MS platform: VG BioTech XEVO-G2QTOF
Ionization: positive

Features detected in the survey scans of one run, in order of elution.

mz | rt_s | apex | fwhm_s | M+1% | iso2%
279.094 | 676 | 6.5e2 | 3 | - | -
381.238 | 676 | 5.8e2 | 2 | - | -
592.271 | 676 | 6.4e2 | 2 | - | -
273.168 | 676 | 3.9e2 | 2 | - | -
600.427 | 677 | 4.9e2 | 1 | - | -
283.282 | 677 | 3.5e2 | 1 | - | -
188.960 | 677 | 4.9e2 | 1 | - | -
382.320 | 677 | 4.1e2 | 1 | - | -
838.554 | 677 | 3.9e2 | 1 | - | -
170.094 | 677 | 3.7e2 | 2 | - | -
592.261 | 677 | 4.1e2 | 1 | - | -
251.187 | 677 | 5.9e2 | 2 | - | -
190.961 | 677 | 3.4e2 | 1 | - | -
174.128 | 678 | 4.7e2 | 1 | - | -
151.097 | 678 | 3.7e2 | 1 | - | -
182.189 | 678 | 5.7e2 | 1 | - | -
114.093 | 678 | 4.5e2 | 1 | - | -
229.139 | 678 | 4.1e2 | 1 | - | -
190.957 | 678 | 4.6e2 | 1 | - | -
273.170 | 678 | 5.1e2 | 1 | - | -
149.024 | 678 | 4.7e2 | 0 | - | -
187.127 | 678 | 4.2e2 | 0 | - | -
352.322 | 678 | 4.0e2 | 1 | - | -
102.092 | 679 | 5.6e2 | 1 | - | -
240.269 | 679 | 3.6e2 | 1 | - | -
271.277 | 679 | 5.9e2 | 2 | - | -
174.128 | 679 | 4.8e2 | 1 | - | -
188.954 | 679 | 3.7e2 | 1 | - | -
103.132 | 679 | 4.6e2 | 2 | - | -
466.410 | 679 | 4.2e2 | 2 | - | -
158.098 | 679 | 3.8e2 | 1 | - | -
252.217 | 679 | 3.8e2 | 5 | - | -
382.315 | 680 | 5.2e2 | 3 | - | -
190.957 | 680 | 4.5e2 | 3 | - | -
199.182 | 680 | 3.6e2 | 1 | - | -
637.264 | 680 | 3.4e2 | 2 | - | -
229.138 | 680 | 4.6e2 | 1 | - | -
422.382 | 680 | 4.2e2 | 1 | - | -
479.283 | 680 | 3.3e2 | 1 | - | -
139.124 | 680 | 7.8e2 | 3 | - | -
